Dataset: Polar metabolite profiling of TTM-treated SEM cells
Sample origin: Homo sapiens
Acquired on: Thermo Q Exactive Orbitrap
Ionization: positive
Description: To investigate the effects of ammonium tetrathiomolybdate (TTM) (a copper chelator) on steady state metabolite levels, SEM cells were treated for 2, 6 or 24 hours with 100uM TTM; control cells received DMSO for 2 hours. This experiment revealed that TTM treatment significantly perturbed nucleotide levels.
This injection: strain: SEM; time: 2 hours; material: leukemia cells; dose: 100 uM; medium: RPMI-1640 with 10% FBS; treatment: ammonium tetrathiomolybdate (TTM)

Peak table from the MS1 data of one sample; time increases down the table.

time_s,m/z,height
570,160.061,6.9e5
570,516.155,4.0e5
570,256.046,3.3e5
570,145.050,3.0e5
570,238.045,2.8e5
570,530.173,2.7e5
570,236.113,1.9e5
570,117.139,1.8e5
570,252.145,1.3e5
570,129.139,1.3e5
571,150.076,8.8e5
571,110.057,5.4e5
571,538.137,4.7e5
571,130.046,4.7e5
571,194.085,4.2e5
571,85.029,4.0e5
571,346.114,4.0e5
571,253.112,2.9e5
571,342.082,1.9e5
571,252.138,1.8e5
571,295.114,1.7e5
571,131.056,1.6e5
571,275.124,1.5e5
571,179.075,1.5e5
571,438.380,1.3e5
571,286.249,1.2e5
573,263.055,5.1e5
573,164.056,5.1e5
573,115.039,3.3e5
573,322.018,2.0e5
573,357.082,1.5e5
573,347.098,1.4e5
574,146.166,9.2e5
574,188.092,2.0e5
574,296.077,1.8e5
574,272.172,1.5e5
574,371.109,1.5e5
575,184.085,7.3e5
575,203.067,4.5e5
575,126.055,3.6e5
575,157.080,3.3e5
575,399.134,1.8e5
575,315.072,1.2e5
576,395.162,7.3e5
576,427.107,7.1e5
576,339.109,5.0e5
576,401.140,4.8e5
576,264.048,3.7e5
576,389.121,2.6e5
576,284.033,2.6e5
576,164.092,2.5e5
576,275.040,2.3e5
576,247.141,2.2e5
577,184.087,4.2e5
577,114.055,3.7e5
577,457.305,3.5e5
577,399.251,2.8e5
577,160.181,2.5e5
577,264.055,2.3e5
577,277.056,2.3e5
577,403.135,1.9e5
577,184.095,1.8e5
577,353.125,1.8e5
577,214.100,1.4e5
577,120.102,1.4e5
577,184.007,1.3e5
578,690.136,3.7e5
578,711.122,2.6e5
578,462.363,2.2e5
578,115.087,2.0e5
578,215.103,1.9e5
578,341.099,1.8e5
578,283.122,1.3e5
579,113.071,3.7e5
579,263.050,3.5e5
579,722.512,3.1e5
579,449.339,2.3e5
579,560.080,1.7e5
581,691.140,4.6e5
581,315.119,1.6e5
582,710.119,9.3e5
582,88.040,8.1e5
582,274.069,4.8e5
582,298.097,4.0e5
582,376.027,3.4e5
582,441.272,3.1e5
582,355.012,2.6e5
582,716.158,1.8e5
582,169.170,1.6e5
582,244.166,1.5e5
583,139.056,7.2e5
583,329.128,5.6e5
583,273.072,3.7e5
583,530.056,3.3e5
583,563.123,3.2e5
583,406.135,1.3e5
584,543.027,3.3e5
584,319.114,3.2e5
584,424.146,2.7e5
584,239.067,2.2e5
